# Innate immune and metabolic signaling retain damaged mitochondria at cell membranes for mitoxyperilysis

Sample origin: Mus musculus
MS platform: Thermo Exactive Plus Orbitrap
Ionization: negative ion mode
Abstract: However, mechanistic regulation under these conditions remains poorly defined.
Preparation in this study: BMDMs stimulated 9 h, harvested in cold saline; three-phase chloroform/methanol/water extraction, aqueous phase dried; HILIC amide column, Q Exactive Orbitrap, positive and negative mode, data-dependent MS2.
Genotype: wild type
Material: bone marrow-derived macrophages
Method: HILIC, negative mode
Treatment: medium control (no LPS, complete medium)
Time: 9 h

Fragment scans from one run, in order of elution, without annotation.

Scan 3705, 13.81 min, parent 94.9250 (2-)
ion at 50.3441, 1 | ion at 51.8060, 1 | ion at 54.0858, 1 | ion at 63.6412, 1 | ion at 69.6162, 1 | ion at 76.4817, 1 | ion at 76.4961, 1 | ion at 76.7569, 1 | ion at 76.9697, 2 | ion at 79.9571, 13 | ion at 86.5524, 1 | ion at 91.6333, 8 | ion at 92.0471, 1 | ion at 94.9251, 100 | ion at 96.4394, 1 | ion at 102.9938, 1 | ion at 109.8994, 1 | ion at 114.8066, 1

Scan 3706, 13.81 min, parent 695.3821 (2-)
ion at 101.0246, 29 | ion at 113.0246, 17 | ion at 138.0557, 15 | ion at 194.5784, 14 | ion at 290.0883, 100 | ion at 291.0895, 14 | ion at 332.8510, 14 | ion at 362.9869, 16 | ion at 410.1564, 21 | ion at 461.5394, 17 | ion at 477.9495, 15 | ion at 507.8490, 15 | ion at 628.3766, 15 | ion at 803.9529, 16 | ion at 924.4901, 18 | ion at 1136.6628, 18 | ion at 1178.8973, 18 | ion at 1206.8604, 16

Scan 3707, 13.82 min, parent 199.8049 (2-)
ion at 162.8394, 95 | ion at 164.8363, 100 | ion at 199.8052, 93

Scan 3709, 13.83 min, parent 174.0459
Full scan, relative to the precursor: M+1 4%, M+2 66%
ion at 51.8772, 76 | ion at 63.0684, 74 | ion at 65.3904, 75 | ion at 89.4578, 67 | ion at 93.5790, 74 | ion at 97.5185, 95 | ion at 111.9712, 75 | ion at 113.5742, 78 | ion at 117.9780, 87 | ion at 138.5996, 100 | ion at 159.6572, 88

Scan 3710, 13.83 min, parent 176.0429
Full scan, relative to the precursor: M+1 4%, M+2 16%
ion at 71.8793, 79 | ion at 77.0223, 92 | ion at 115.1383, 92 | ion at 137.9863, 80 | ion at 147.0643, 85 | ion at 147.8332, 100

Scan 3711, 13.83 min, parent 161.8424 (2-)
ion at 161.8425, 100 | ion at 162.8390, 9

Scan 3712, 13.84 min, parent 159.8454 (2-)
ion at 159.8453, 100 | ion at 160.8423, 8

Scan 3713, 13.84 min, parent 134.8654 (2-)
ion at 134.8655, 100

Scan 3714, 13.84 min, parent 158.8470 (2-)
ion at 97.0659, 1 | ion at 158.8469, 100

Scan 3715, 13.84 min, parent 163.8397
ion at 163.8398, 100

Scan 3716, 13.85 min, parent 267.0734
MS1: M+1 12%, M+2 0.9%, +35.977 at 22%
ion at 135.0314, 100 | ion at 267.0735, 23

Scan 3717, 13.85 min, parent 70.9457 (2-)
ion at 52.7198, 71 | ion at 53.7249, 59 | ion at 57.2933, 59 | ion at 64.3829, 70 | ion at 70.9456, 100 | ion at 75.8264, 72 | ion at 77.4474, 69 | ion at 81.7706, 74 | ion at 87.9772, 78

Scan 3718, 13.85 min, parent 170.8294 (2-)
ion at 50.7143, 1 | ion at 75.9759, 1 | ion at 78.9588, 1 | ion at 100.7166, 1 | ion at 117.1484, 1 | ion at 118.5672, 1 | ion at 121.0849, 1 | ion at 127.0766, 2 | ion at 128.7523, 1 | ion at 141.4582, 1 | ion at 149.8687, 1 | ion at 150.1069, 1 | ion at 154.9262, 1 | ion at 157.4597, 1 | ion at 160.4365, 1 | ion at 160.5767, 1 | ion at 165.9445, 1 | ion at 170.8295, 100

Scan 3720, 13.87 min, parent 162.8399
ion at 162.8392, 100

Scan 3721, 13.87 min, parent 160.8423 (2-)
ion at 160.8423, 100

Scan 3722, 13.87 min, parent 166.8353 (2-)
ion at 166.8356, 100 | ion at 166.9840, 1

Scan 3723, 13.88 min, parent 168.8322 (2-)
ion at 168.8326, 100

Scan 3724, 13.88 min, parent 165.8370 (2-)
ion at 165.8373, 100 | ion at 166.0186, 3 | ion at 166.8357, 3

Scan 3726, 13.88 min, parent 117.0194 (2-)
ion at 73.0292, 100 | ion at 99.0088, 11 | ion at 117.0195, 30

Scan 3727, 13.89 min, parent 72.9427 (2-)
ion at 50.7609, 59 | ion at 59.9456, 61 | ion at 66.8546, 57 | ion at 72.9427, 100 | ion at 89.4236, 73

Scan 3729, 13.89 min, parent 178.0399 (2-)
ion at 53.8706, 12 | ion at 54.5977, 10 | ion at 54.7652, 14 | ion at 56.5673, 11 | ion at 57.0567, 10 | ion at 58.8523, 12 | ion at 78.8714, 12 | ion at 79.0410, 12 | ion at 83.2911, 13 | ion at 85.2142, 13 | ion at 87.4748, 15 | ion at 92.2205, 13 | ion at 124.6290, 15 | ion at 132.9261, 12 | ion at 136.0156, 22 | ion at 138.0192, 13 | ion at 178.0373, 100

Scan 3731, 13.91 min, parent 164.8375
ion at 164.8368, 100

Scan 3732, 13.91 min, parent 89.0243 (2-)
ion at 71.0135, 3 | ion at 87.0086, 2 | ion at 89.0243, 100 | ion at 91.6329, 1

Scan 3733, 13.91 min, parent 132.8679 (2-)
ion at 132.8680, 100

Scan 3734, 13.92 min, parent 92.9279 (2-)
ion at 92.9280, 100 | ion at 95.0994, 1 | ion at 110.5935, 1 | ion at 113.9931, 1

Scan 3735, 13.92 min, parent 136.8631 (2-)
ion at 93.0345, 1 | ion at 136.8629, 100

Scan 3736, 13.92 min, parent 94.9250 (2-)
ion at 51.6447, 1 | ion at 54.6705, 1 | ion at 55.9641, 1 | ion at 63.4534, 1 | ion at 66.4334, 1 | ion at 68.0770, 1 | ion at 76.9695, 1 | ion at 79.9571, 3 | ion at 91.6322, 1 | ion at 94.9251, 100 | ion at 111.7764, 1 | ion at 113.4123, 1

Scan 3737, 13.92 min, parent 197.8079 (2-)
ion at 72.9428, 6 | ion at 160.8423, 36 | ion at 162.8393, 100 | ion at 197.8082, 69

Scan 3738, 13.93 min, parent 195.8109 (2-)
ion at 70.9457, 8 | ion at 72.9428, 7 | ion at 160.8423, 100 | ion at 195.8112, 49

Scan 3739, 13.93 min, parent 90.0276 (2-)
ion at 62.9216, 2 | ion at 67.6329, 2 | ion at 68.2414, 2 | ion at 72.0168, 3 | ion at 73.9251, 2 | ion at 73.9273, 2 | ion at 77.2219, 2 | ion at 90.0277, 100 | ion at 94.3793, 2
